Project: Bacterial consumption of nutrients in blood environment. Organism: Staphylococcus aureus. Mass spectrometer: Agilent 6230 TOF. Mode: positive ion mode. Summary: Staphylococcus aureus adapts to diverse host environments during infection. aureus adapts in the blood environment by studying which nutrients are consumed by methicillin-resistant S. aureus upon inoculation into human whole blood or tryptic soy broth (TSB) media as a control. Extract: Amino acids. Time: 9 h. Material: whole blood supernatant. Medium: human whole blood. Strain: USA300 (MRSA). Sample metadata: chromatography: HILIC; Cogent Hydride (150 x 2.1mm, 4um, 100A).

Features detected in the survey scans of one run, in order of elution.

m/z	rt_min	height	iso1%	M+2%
224.104	21.15	7.8e3	-	-
127.068	21.16	3.2e4	-	-
273.082	21.16	9.0e3	-	-
228.096	21.18	2.4e4	-	-
321.024	21.18	7.0e3	-	-
76.035	21.20	1.8e4	-	-
113.048	21.20	9.6e3	-	-
216.086	21.20	8.5e3	-	-
200.006	21.21	1.5e4	-	-
276.093	21.21	8.1e3	-	-
189.065	21.21	6.9e3	-	-
209.184	21.23	7.7e3	-	-
302.969	21.25	8.0e3	-	-
219.137	21.25	7.5e3	-	-
276.087	21.26	9.5e3	-	-
312.150	21.26	8.4e3	-	-
176.139	21.28	7.3e3	-	-
278.205	21.30	1.9e4	-	-
115.080	21.31	1.4e4	-	-
236.107	21.31	1.0e4	-	-
273.165	21.31	6.8e3	-	-
351.181	21.31	6.6e3	-	-
246.064	21.33	2.2e4	-	-
325.159	21.33	8.3e3	-	-
203.062	21.35	1.9e4	-	-
175.032	21.36	7.4e3	-	-
104.059	21.36	6.9e3	-	-
127.046	21.38	3.3e4	-	-
270.118	21.38	1.2e4	-	-
293.042	21.38	6.6e3	-	-
281.140	21.40	1.2e4	-	-
280.163	21.40	1.0e4	-	-
399.246	21.40	7.8e3	-	-
276.214	21.40	6.5e3	-	-
142.069	21.41	1.1e4	-	-
199.126	21.41	9.3e3	-	-
153.076	21.41	8.8e3	-	-
316.976	21.41	6.6e3	-	-
241.099	21.43	3.5e4	-	-
262.095	21.43	1.2e4	-	-
135.014	21.43	8.9e3	-	-
270.114	21.45	1.5e4	-	-
285.114	21.45	1.4e4	-	-
302.971	21.45	8.2e3	-	-
224.105	21.45	7.5e3	-	-
266.114	21.45	7.4e3	-	-
189.064	21.45	7.0e3	-	-
278.143	21.46	9.8e3	-	-
309.141	21.48	1.5e4	-	-
159.006	21.48	1.4e4	-	-
307.128	21.48	1.3e4	-	-
272.105	21.48	1.0e4	-	-
313.999	21.48	9.8e3	-	-
216.092	21.48	7.6e3	-	-
279.128	21.50	1.3e4	-	-
268.126	21.50	1.0e4	-	-
236.119	21.50	9.9e3	-	-
362.985	21.50	7.2e3	-	-
240.125	21.51	9.6e3	-	-
127.068	21.53	3.2e4	-	-
192.083	21.53	1.0e4	-	-
232.151	21.53	8.8e3	-	-
288.113	21.55	1.3e4	-	-
305.117	21.55	1.2e4	-	-
323.161	21.56	9.3e3	-	-
316.987	21.56	6.9e3	-	-
322.185	21.58	1.8e4	-	-
297.156	21.58	1.2e4	-	-
209.183	21.58	7.5e3	-	-
104.105	21.60	1.3e4	-	-
273.087	21.60	1.0e4	-	-
127.045	21.61	3.6e4	-	-
182.106	21.61	2.7e4	-	-
362.978	21.61	6.9e3	-	-
272.101	21.63	9.4e3	-	-
277.126	21.63	9.2e3	-	-
233.081	21.65	1.4e4	-	-
191.548	21.65	6.6e3	-	-
223.103	21.66	2.0e4	-	-
287.089	21.66	1.2e4	-	-
335.036	21.66	1.0e4	-	-
248.091	21.68	1.3e4	-	-
327.146	21.68	1.2e4	-	-
192.083	21.68	1.1e4	-	-
115.080	21.70	1.5e4	-	-
279.132	21.70	1.3e4	-	-
336.324	21.70	7.8e3	-	-
252.990	21.70	6.6e3	-	-
199.086	21.73	1.1e4	-	-
276.092	21.73	8.6e3	-	-
316.976	21.73	6.8e3	-	-
264.106	21.73	6.5e3	-	-
76.038	21.75	1.6e4	-	-
84.995	21.75	1.5e4	-	-
291.103	21.75	1.1e4	-	-
250.177	21.75	7.1e3	-	-
176.137	21.75	6.6e3	-	-
200.029	21.76	1.4e4	-	-
272.104	21.76	9.3e3	-	-
216.085	21.76	7.9e3	-	-
213.104	21.78	1.6e4	-	-
279.126	21.78	1.4e4	-	-
246.123	21.78	1.4e4	-	-
254.117	21.78	9.1e3	-	-
241.101	21.81	3.3e4	-	-
296.158	21.81	1.0e4	-	-
189.062	21.83	7.9e3	-	-
301.116	21.83	6.9e3	-	-
285.113	21.85	1.3e4	-	-
325.161	21.85	8.1e3	-	-
212.103	21.85	7.9e3	-	-
209.184	21.85	6.8e3	-	-
295.205	21.86	2.1e4	-	-
322.189	21.86	1.8e4	-	-
321.028	21.86	6.8e3	-	-
310.198	21.88	1.3e4	-	-
315.025	21.88	9.5e3	-	-
212.107	21.88	8.7e3	-	-
302.973	21.88	8.1e3	-	-
189.066	21.88	7.0e3	-	-
262.096	21.90	1.2e4	-	-
281.139	21.90	1.2e4	-	-
313.161	21.91	1.1e4	-	-
199.127	21.91	9.7e3	-	-
272.100	21.91	9.2e3	-	-
200.006	21.93	1.4e4	-	-
232.102	21.93	1.4e4	-	-
279.132	21.93	1.4e4	-	-
236.121	21.93	1.2e4	-	-
322.183	21.95	1.6e4	-	-
252.987	21.95	7.8e3	-	-
285.117	21.96	1.3e4	-	-
319.140	21.96	1.0e4	-	-
325.159	21.96	8.7e3	-	-
399.242	21.96	7.5e3	-	-
313.995	21.98	9.7e3	-	-
276.089	21.98	8.0e3	-	-
215.118	22.00	2.5e4	-	-
292.144	22.00	6.9e3	-	-
76.036	22.01	1.8e4	-	-
142.072	22.01	1.0e4	-	-
381.211	22.01	7.8e3	-	-
315.024	22.01	7.6e3	-	-
212.104	22.03	8.7e3	-	-
254.119	22.03	8.7e3	-	-
279.131	22.05	1.3e4	-	-
248.089	22.05	1.3e4	-	-
232.151	22.05	8.4e3	-	-
189.061	22.05	7.2e3	-	-
278.204	22.06	1.9e4	-	-
297.153	22.08	1.1e4	-	-
369.064	22.08	6.9e3	-	-
323.162	22.10	9.0e3	-	-
276.088	22.10	8.9e3	-	-
266.114	22.10	7.4e3	-	-
316.977	22.10	7.3e3	-	-
134.085	22.11	2.2e4	-	-
296.156	22.11	8.9e3	-	-
216.088	22.11	8.5e3	-	-
362.981	22.11	6.6e3	-	-
112.553	22.13	1.4e4	-	-
200.028	22.13	1.3e4	-	-
262.094	22.13	1.2e4	-	-
199.088	22.13	1.0e4	-	-
241.101	22.15	3.5e4	-	-
305.120	22.15	1.2e4	-	-
127.046	22.16	3.4e4	-	-
104.105	22.16	1.5e4	-	-
309.143	22.16	1.4e4	-	-
280.163	22.16	1.0e4	-	-
233.081	22.18	1.6e4	-	-
281.135	22.18	1.2e4	-	-
313.995	22.18	1.1e4	-	-
236.114	22.18	1.0e4	-	-
223.103	22.20	1.9e4	-	-
235.116	22.20	1.4e4	-	-
329.159	22.20	8.4e3	-	-
240.124	22.21	9.6e3	-	-
159.007	22.23	1.5e4	-	-
287.090	22.23	1.3e4	-	-
262.098	22.25	1.2e4	-	-
176.139	22.25	6.6e3	-	-
399.246	22.26	7.6e3	-	-
203.062	22.28	1.8e4	-	-
224.110	22.28	7.5e3	-	-
159.081	22.28	6.8e3	-	-
263.091	22.30	1.9e4	-	-
268.126	22.30	1.0e4	-	-
315.033	22.30	8.1e3	-	-
270.114	22.31	1.5e4	-	-
219.056	22.31	9.4e3	-	-
104.060	22.31	7.4e3	-	-
127.032	22.33	3.4e4	-	-
322.184	22.33	1.9e4	-	-
273.082	22.33	9.0e3	-	-
56.973	22.35	1.0e4	-	-
216.087	22.35	7.7e3	-	-
219.138	22.35	7.3e3	-	-
115.080	22.36	1.5e4	-	-
246.123	22.36	1.3e4	-	-
291.105	22.36	1.0e4	-	-
328.970	22.36	7.5e3	-	-
252.989	22.36	7.2e3	-	-
278.203	22.38	1.9e4	-	-
172.089	22.38	1.0e4	-	-
285.114	22.40	1.4e4	-	-
297.156	22.40	1.3e4	-	-
278.144	22.40	9.4e3	-	-
248.151	22.40	7.4e3	-	-
205.059	22.41	1.6e4	-	-
280.160	22.41	1.2e4	-	-
337.058	22.41	1.1e4	-	-
276.214	22.41	6.7e3	-	-
224.106	22.43	8.7e3	-	-
127.046	22.45	3.6e4	-	-
295.206	22.46	2.0e4	-	-
248.087	22.50	1.2e4	-	-
147.000	22.50	6.6e3	-	-
278.214	22.51	1.8e4	-	-
192.081	22.51	1.1e4	-	-
241.098	22.53	3.4e4	-	-
236.116	22.55	1.1e4	-	-
272.104	22.55	9.4e3	-	-
254.114	22.56	8.4e3	-	-
216.092	22.56	8.1e3	-	-
223.101	22.58	1.9e4	-	-
237.220	22.58	6.5e3	-	-
278.146	22.60	1.0e4	-	-
179.541	22.61	1.1e4	-	-
189.065	22.65	7.5e3	-	-
228.100	22.66	2.5e4	-	-
246.125	22.66	1.3e4	-	-
315.031	22.66	8.5e3	-	-
277.132	22.68	1.0e4	-	-
337.056	22.68	1.0e4	-	-
192.085	22.68	9.4e3	-	-
302.972	22.68	8.0e3	-	-
297.158	22.70	1.2e4	-	-
127.031	22.71	3.5e4	-	-
262.096	22.71	1.3e4	-	-
305.120	22.71	1.2e4	-	-
287.092	22.73	1.2e4	-	-
219.056	22.74	8.8e3	-	-
279.128	22.76	1.4e4	-	-
236.120	22.76	1.2e4	-	-
199.086	22.78	1.0e4	-	-
321.028	22.78	7.0e3	-	-
266.108	22.79	7.7e3	-	-
200.006	22.81	1.4e4	-	-
232.102	22.81	1.4e4	-	-
273.086	22.81	9.7e3	-	-
272.105	22.81	9.4e3	-	-
315.024	22.81	9.4e3	-	-
254.113	22.81	9.3e3	-	-
302.972	22.81	8.6e3	-	-
127.045	22.83	3.5e4	-	-
223.104	22.83	2.0e4	-	-
309.143	22.83	1.6e4	-	-
254.119	22.83	9.1e3	-	-
232.151	22.83	8.0e3	-	-
209.184	22.83	7.7e3	-	-
246.124	22.84	1.3e4	-	-
280.162	22.84	1.0e4	-	-
212.104	22.84	9.0e3	-	-
295.205	22.88	2.1e4	-	-
279.129	22.89	1.4e4	-	-
84.995	22.91	1.4e4	-	-
272.101	22.91	9.8e3	-	-
292.140	22.91	6.9e3	-	-
279.212	22.94	6.5e3	-	-
203.060	22.96	1.9e4	-	-
235.120	22.96	1.7e4	-	-
224.105	22.96	7.9e3	-	-
296.153	22.98	9.5e3	-	-
216.086	22.98	8.1e3	-	-
520.342	22.98	6.8e3	-	-
171.090	22.99	2.0e4	-	-
199.128	22.99	9.4e3	-	-
335.037	22.99	8.9e3	-	-
293.135	23.01	2.8e4	-	-
277.134	23.03	1.1e4	-	-
296.158	23.03	1.0e4	-	-
276.091	23.03	8.5e3	-	-
248.080	23.04	1.2e4	-	-
240.126	23.04	1.1e4	-	-
292.144	23.04	6.6e3	-	-
278.147	23.06	1.1e4	-	-
199.085	23.06	1.1e4	-	-
212.107	23.06	8.0e3	-	-
273.089	23.08	9.8e3	-	-
219.138	23.08	8.3e3	-	-
322.188	23.09	1.8e4	-	-
205.059	23.11	1.7e4	-	-
291.107	23.11	9.9e3	-	-
302.969	23.11	8.9e3	-	-
248.152	23.11	7.5e3	-	-
224.110	23.11	7.2e3	-	-
263.093	23.14	1.9e4	-	-
232.107	23.14	1.4e4	-	-
159.008	23.14	1.4e4	-	-
127.031	23.18	3.5e4	-	-
76.034	23.19	1.8e4	-	-
209.184	23.19	7.7e3	-	-
263.178	23.19	6.7e3	-	-
144.116	23.21	1.7e4	-	-
270.117	23.21	1.4e4	-	-
297.157	23.26	1.2e4	-	-
351.182	23.26	7.3e3	-	-
159.005	23.29	1.4e4	-	-
319.140	23.29	9.4e3	-	-
315.031	23.29	8.8e3	-	-
216.088	23.29	7.8e3	-	-
115.047	23.31	3.0e4	-	-
76.038	23.31	1.6e4	-	-
192.082	23.31	1.1e4	-	-
189.064	23.31	7.2e3	-	-
369.190	23.31	7.0e3	-	-
264.104	23.31	6.5e3	-	-
233.080	23.33	1.5e4	-	-
240.126	23.33	1.0e4	-	-
212.104	23.33	8.5e3	-	-
224.108	23.33	8.2e3	-	-
241.101	23.34	3.5e4	-	-
232.107	23.34	1.5e4	-	-
263.095	23.36	1.7e4	-	-
270.114	23.36	1.3e4	-	-
127.068	23.38	3.2e4	-	-
307.127	23.38	1.3e4	-	-
276.088	23.38	8.8e3	-	-
235.120	23.39	1.7e4	-	-
296.162	23.39	1.0e4	-	-
104.060	23.39	7.3e3	-	-
321.027	23.41	8.2e3	-	-
252.990	23.41	7.2e3	-	-
199.127	23.43	9.7e3	-	-
285.114	23.44	1.5e4	-	-
337.056	23.44	1.0e4	-	-
273.088	23.44	9.3e3	-	-
189.060	23.44	7.3e3	-	-
278.213	23.46	1.7e4	-	-
281.139	23.46	1.3e4	-	-
277.132	23.46	1.1e4	-	-
280.156	23.46	9.8e3	-	-
127.046	23.48	3.6e4	-	-
291.104	23.48	1.1e4	-	-
165.008	23.48	6.7e3	-	-
322.184	23.49	1.7e4	-	-
254.117	23.49	8.6e3	-	-
290.129	23.49	6.9e3	-	-
192.080	23.51	1.2e4	-	-
216.085	23.54	8.4e3	-	-
292.146	23.54	7.3e3	-	-
175.031	23.58	7.3e3	-	-
205.060	23.63	1.6e4	-	-
215.118	23.64	2.5e4	-	-
76.037	23.64	1.8e4	-	-
307.131	23.64	1.2e4	-	-
170.075	23.64	1.2e4	-	-
172.086	23.64	1.0e4	-	-
127.068	23.66	3.0e4	-	-
254.120	23.68	9.7e3	-	-
219.138	23.68	7.7e3	-	-
281.142	23.69	1.2e4	-	-
147.002	23.71	7.2e3	-	-
189.066	23.74	7.6e3	-	-
322.187	23.78	1.8e4	-	-
351.181	23.78	7.3e3	-	-
279.212	23.78	7.0e3	-	-
236.120	23.79	1.2e4	-	-
277.129	23.79	1.2e4	-	-
175.035	23.79	6.9e3	-	-
127.032	23.81	3.4e4	-	-
258.170	23.83	6.5e3	-	-
273.090	23.84	9.9e3	-	-
252.986	23.84	6.8e3	-	-
290.125	23.84	6.6e3	-	-
